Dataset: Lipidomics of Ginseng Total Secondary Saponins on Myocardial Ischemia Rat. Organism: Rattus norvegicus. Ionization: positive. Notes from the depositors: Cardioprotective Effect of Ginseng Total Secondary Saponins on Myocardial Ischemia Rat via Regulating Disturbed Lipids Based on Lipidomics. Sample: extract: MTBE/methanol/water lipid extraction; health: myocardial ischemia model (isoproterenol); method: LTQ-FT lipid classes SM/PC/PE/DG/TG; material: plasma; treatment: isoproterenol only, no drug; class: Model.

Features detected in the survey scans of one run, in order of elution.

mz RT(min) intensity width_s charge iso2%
588.410 3.19 4.7e3 10 - -
724.569 3.28 2.1e3 7 - -
696.538 3.29 7.0e3 5 1 -
809.622 3.39 5.4e3 3 - -
566.428 3.39 3.0e3 17 - -
927.663 3.49 5.0e3 5 - -
531.310 3.73 5.7e3 7 - -
816.583 3.75 1.6e3 9 - -
533.326 3.95 2.6e3 8 - -
483.343 4.17 4.9e3 5 - -
466.317 4.17 2.2e3 4 - -
533.326 4.19 2.4e3 8 - -
815.582 4.21 6.0e3 20 - -
588.410 4.31 2.2e3 14 - -
424.306 4.35 2.4e3 8 - -
702.497 4.37 7.4e3 21 - -
680.515 4.42 6.0e3 28 - -
792.596 4.42 5.6e3 13 - -
431.277 4.46 8.8e3 6 - -
809.621 4.46 2.7e3 7 - -
566.428 4.46 2.0e3 33 - -
793.599 4.49 2.9e3 12 - -
696.538 4.49 1.9e3 25 - -
702.497 4.54 7.6e3 14 1 -
424.306 4.54 2.2e3 5 - -
588.410 4.60 2.2e3 13 - -
483.343 4.98 6.7e3 4 - -
696.538 5.04 2.6e3 22 - -
424.306 5.04 2.3e3 14 - -
927.662 5.11 3.1e3 14 1 -
566.428 5.24 2.8e3 17 - -
703.500 5.31 2.4e3 35 - -
424.306 5.40 3.9e3 5 - -
512.335 5.44 3.1e3 7 - -
793.600 5.60 2.9e3 8 - -
566.428 5.60 2.6e3 10 - -
809.622 5.65 2.1e3 8 - -
426.306 5.67 2.1e3 9 - -
426.312 5.69 7.4e3 8 1 -
426.334 5.69 4.1e3 9 - -
426.303 5.69 2.8e3 8 - -
426.339 5.69 2.4e3 11 - -
469.352 5.70 3.5e3 4 - -
792.595 5.77 7.8e3 8 1 -
703.500 5.82 2.5e3 14 - -
589.412 6.29 1.8e3 15 - -
701.470 6.38 1.5e3 24 - -
577.134 6.40 7.3e3 9 - -
681.518 6.40 1.3e3 14 - -
928.665 6.67 1.8e3 13 - -
566.428 6.71 2.9e3 9 - -
410.327 6.91 4.4e3 7 - -
490.290 6.96 2.6e3 5 - -
589.413 7.12 2.4e3 16 - -
786.202 7.18 3.5e3 5 - -
816.584 7.19 3.6e3 24 - -
588.410 7.21 6.1e3 28 - -
703.500 7.21 4.2e3 42 - -
512.335 7.28 4.1e3 5 - -
566.428 7.35 3.7e3 6 - -
927.662 7.38 6.4e3 14 1 -
544.324 7.43 7.8e3 7 - -
793.600 7.43 7.1e3 15 - -
544.353 7.54 5.6e3 7 - -
520.310 7.57 5.8e3 12 - -
497.323 7.83 7.8e3 7 - -
496.381 7.86 7.9e3 13 - -
680.513 7.90 8.5e3 4 - -
496.387 7.90 8.2e3 10 - -
496.413 7.90 6.1e3 8 - -
522.315 8.32 5.1e3 9 - -
522.308 8.33 6.0e3 7 - -
560.311 8.36 7.3e3 8 - -
809.622 8.39 5.4e3 9 - -
441.189 8.52 6.9e3 7 - -
588.410 8.60 5.9e3 18 - -
816.584 8.60 3.6e3 16 - -
530.358 8.68 7.0e3 7 - -
506.361 8.72 6.2e3 5 - -
703.500 8.77 4.1e3 16 - -
927.663 8.78 6.1e3 11 - -
566.428 8.78 5.3e3 16 - -
696.538 8.80 6.0e3 8 - -
525.360 8.85 7.5e3 5 - -
524.431 8.94 7.0e3 7 - -
524.294 8.95 4.1e3 6 - -
524.315 9.02 8.1e3 11 - -
496.340 9.49 5.0e3 16 - -
532.374 9.50 6.9e3 7 - -
566.427 9.50 4.9e3 20 - -
466.329 9.62 6.5e3 6 - -
566.428 9.71 5.2e3 8 - -
681.519 9.75 4.8e3 27 - -
518.322 9.76 7.4e3 6 - -
702.478 9.84 5.6e3 10 - -
809.622 9.87 6.8e3 16 - -
441.131 10.02 6.9e3 5 - -
815.337 10.04 8.6e3 5 - -
876.663 10.14 5.7e3 6 - -
679.491 10.17 3.6e3 15 - -
403.232 10.19 8.9e3 13 - -
717.467 10.19 5.8e3 10 - -
744.583 10.25 5.7e3 5 - -
928.666 10.25 3.9e3 8 - -
700.556 10.27 7.8e3 5 - -
905.680 10.30 5.5e3 6 - -
656.530 10.32 7.1e3 7 - -
566.428 10.33 6.4e3 26 - -
604.433 10.40 8.1e3 8 - -
594.161 10.43 8.6e3 9 - -
701.469 10.43 5.4e3 5 - -
566.428 10.51 7.9e3 12 - -
681.518 10.51 2.8e3 11 - -
589.413 10.59 3.0e3 17 - -
619.481 10.62 7.8e3 4 - -
510.452 10.69 3.7e3 6 - -
570.400 10.76 6.3e3 7 - -
1036.773 10.76 4.7e3 4 - -
426.218 10.77 4.1e3 6 - -
545.402 10.84 6.1e3 10 - -
566.428 10.96 6.7e3 12 - -
681.519 10.97 5.6e3 12 - -
552.483 11.13 8.3e3 7 - -
512.467 11.23 8.9e3 4 - -
817.559 11.31 6.7e3 11 - -
455.296 11.33 4.0e3 6 - -
885.577 11.39 8.2e3 4 - -
490.345 11.39 7.1e3 4 - -
558.359 11.49 7.5e3 4 - -
553.403 11.49 7.3e3 4 - -
454.293 11.52 8.1e3 12 - -
441.189 11.52 5.5e3 14 - -
831.574 11.54 7.4e3 12 1 -
447.344 11.60 3.4e3 6 - -
429.240 11.62 8.6e3 9 - -
496.340 11.70 7.0e3 5 - -
803.543 11.87 8.3e3 6 - -
680.480 13.77 8.1e3 5 - -
829.683 13.81 8.6e3 6 - -
680.479 13.87 8.4e3 7 - -
926.860 16.12 8.4e3 10 - -
782.570 16.87 8.6e3 7 - -
794.604 17.19 6.7e3 7 - -
900.803 17.21 8.2e3 11 - -
759.572 17.24 6.8e3 9 - -
905.678 17.29 6.2e3 7 - -
782.569 17.33 8.5e3 9 - -
403.233 17.38 5.3e3 6 - -
900.803 17.49 8.8e3 12 - -
589.412 17.49 8.2e3 11 - -
810.625 17.50 6.9e3 17 - -
905.838 17.50 5.4e3 6 - -
803.543 17.53 6.3e3 5 - -
413.266 17.55 8.9e3 13 - -
681.517 17.58 7.1e3 6 - -
877.842 17.58 5.4e3 4 - -
403.233 17.60 5.0e3 6 - -
914.890 17.61 7.3e3 6 - -
1034.913 17.61 6.0e3 9 - -
964.837 17.74 7.1e3 10 - -
810.625 17.85 6.0e3 19 - -
811.604 17.92 7.1e3 14 - -
782.568 17.99 8.8e3 9 - -
898.788 18.00 6.5e3 6 - -
916.869 18.10 8.5e3 11 - -
922.787 18.13 7.0e3 8 - -
782.569 18.24 7.6e3 14 - -
873.774 18.24 6.1e3 15 - -
589.413 18.25 8.6e3 14 - -
898.788 18.27 6.5e3 8 - -
403.233 18.36 8.3e3 18 - -
877.804 18.36 7.9e3 14 - -
759.573 18.38 7.1e3 9 - -
810.626 18.39 7.2e3 10 - -
703.501 18.42 8.6e3 15 - -
960.852 18.42 5.0e3 14 - -
961.853 18.53 4.5e3 9 - -
794.602 18.61 8.5e3 25 - -
567.431 18.74 4.2e3 9 - -
759.572 18.75 8.1e3 38 - -
589.413 18.80 7.1e3 13 - -
810.626 18.82 7.2e3 38 - -
900.803 18.83 5.1e3 6 - -
866.854 18.85 8.8e3 8 - -
703.499 18.85 6.2e3 19 - -
429.240 18.85 5.3e3 7 - -
454.293 18.88 3.8e3 7 - -
877.806 18.93 7.8e3 7 - -
922.786 18.93 7.1e3 9 - -
811.604 18.99 6.9e3 19 - -
782.569 19.04 7.7e3 10 - -
429.240 19.08 6.0e3 8 - -
454.293 19.12 4.6e3 7 - -
877.806 19.15 5.7e3 9 - -
794.603 19.19 7.8e3 23 - -
876.803 19.27 7.3e3 22 - -
622.575 19.29 6.9e3 6 - -
679.489 19.35 4.4e3 8 - -
873.775 19.37 5.3e3 7 - -
589.413 19.52 4.6e3 7 - -
697.542 19.54 4.1e3 7 - -
872.771 19.57 7.7e3 8 - -
429.240 19.57 5.9e3 8 - -
475.325 19.59 4.0e3 6 - -
567.431 19.60 6.3e3 12 - -
403.233 19.67 7.1e3 12 - -
782.569 19.70 5.9e3 13 - -
900.804 19.70 5.3e3 8 - -
441.189 19.76 5.8e3 10 - -
811.604 19.79 7.9e3 14 - -
679.489 19.79 3.0e3 10 - -
589.414 19.81 5.7e3 9 - -
787.604 19.82 7.6e3 10 - -
920.770 19.86 4.4e3 7 - -
810.626 19.87 7.0e3 48 - -
429.240 19.92 6.0e3 23 - -
454.293 19.94 7.0e3 8 - -
900.802 19.95 5.0e3 8 - -
679.489 20.01 5.4e3 7 - -
403.233 20.09 8.2e3 21 - -
815.491 20.09 4.9e3 21 - -
429.240 20.30 6.8e3 9 - -
804.547 20.31 4.5e3 8 - -
441.188 20.43 4.9e3 23 - -
679.489 20.44 5.4e3 18 - -
811.603 20.46 5.3e3 30 - -
1004.959 20.57 8.8e3 11 - -
978.942 20.60 6.9e3 8 - -
403.233 20.60 6.4e3 48 - -
447.344 20.63 4.4e3 7 - -
567.431 20.65 5.7e3 20 - -
429.240 20.66 6.6e3 9 - -
413.266 20.68 8.7e3 4 - -
875.789 20.74 7.2e3 11 - -
787.605 20.81 5.2e3 26 - -
782.570 20.85 5.1e3 7 - -
875.790 20.89 4.7e3 4 - -
1072.010 21.00 8.0e3 10 - -
811.603 21.01 7.8e3 12 - -
622.576 21.01 4.9e3 8 - -
697.541 21.03 5.5e3 12 - -
441.189 21.06 5.2e3 26 - -
992.958 21.11 6.8e3 15 1 -
875.790 21.14 5.7e3 23 - -
815.492 21.16 5.1e3 8 - -
567.431 21.17 3.9e3 6 - -
429.240 21.19 8.6e3 4 - -
679.490 21.20 4.5e3 7 - -
787.603 21.27 4.4e3 7 - -
811.604 21.32 5.8e3 11 - -
810.625 21.35 6.6e3 52 - -
426.218 21.36 3.8e3 8 - -
454.293 21.36 3.7e3 10 - -
787.603 21.44 5.2e3 7 - -
782.568 21.51 6.3e3 11 - -
703.501 21.54 3.3e3 8 - -
622.577 21.57 4.9e3 12 - -
872.769 21.63 5.2e3 5 - -
441.189 21.63 4.8e3 5 - -
679.489 21.71 4.6e3 27 - -
703.500 21.74 5.6e3 9 - -
429.240 21.82 4.2e3 5 - -
787.604 21.82 3.7e3 15 - -
794.602 21.86 8.9e3 20 - -
873.772 21.94 6.1e3 6 - -
875.788 21.97 4.5e3 9 - -
804.546 21.97 4.1e3 12 - -
1047.006 22.02 6.9e3 11 - -
426.218 22.06 5.9e3 15 - -
872.770 22.06 5.0e3 16 - -
622.576 22.08 4.3e3 11 - -
810.627 22.10 7.2e3 11 - -
679.490 22.11 4.6e3 12 - -
810.600 22.29 8.6e3 42 - -
815.493 22.29 4.3e3 7 - -
697.542 22.30 5.0e3 5 - -
403.233 22.32 4.4e3 6 - -
794.602 22.33 6.6e3 8 - -
441.189 22.33 4.7e3 27 - -
594.160 22.33 3.7e3 7 - -
782.570 22.35 5.8e3 12 - -
429.240 22.41 4.6e3 31 - -
758.569 22.43 8.7e3 11 - -
815.491 22.48 5.1e3 15 - -
804.546 22.62 6.8e3 24 - -
567.431 22.70 4.3e3 19 - -
679.489 22.78 3.3e3 13 - -
815.492 22.83 3.8e3 6 - -
426.217 22.99 4.8e3 6 - -
441.189 23.02 6.1e3 54 - -
815.491 23.13 3.7e3 10 - -
403.233 23.16 5.2e3 16 - -
426.218 23.24 7.2e3 6 - -
679.489 23.24 4.8e3 36 - -
697.541 23.30 4.3e3 14 - -
567.431 23.43 5.7e3 11 - -
872.770 23.53 4.1e3 11 - -
922.787 23.64 3.7e3 5 - -
873.774 23.66 3.7e3 8 - -
403.233 23.69 4.6e3 8 - -
759.573 23.70 4.1e3 5 - -
804.545 23.72 4.1e3 12 - -
441.188 23.74 4.9e3 13 - -
454.293 23.80 7.9e3 3 - -
815.491 23.85 3.4e3 20 - -
567.431 23.86 3.8e3 6 - -
759.573 23.88 3.8e3 7 - -
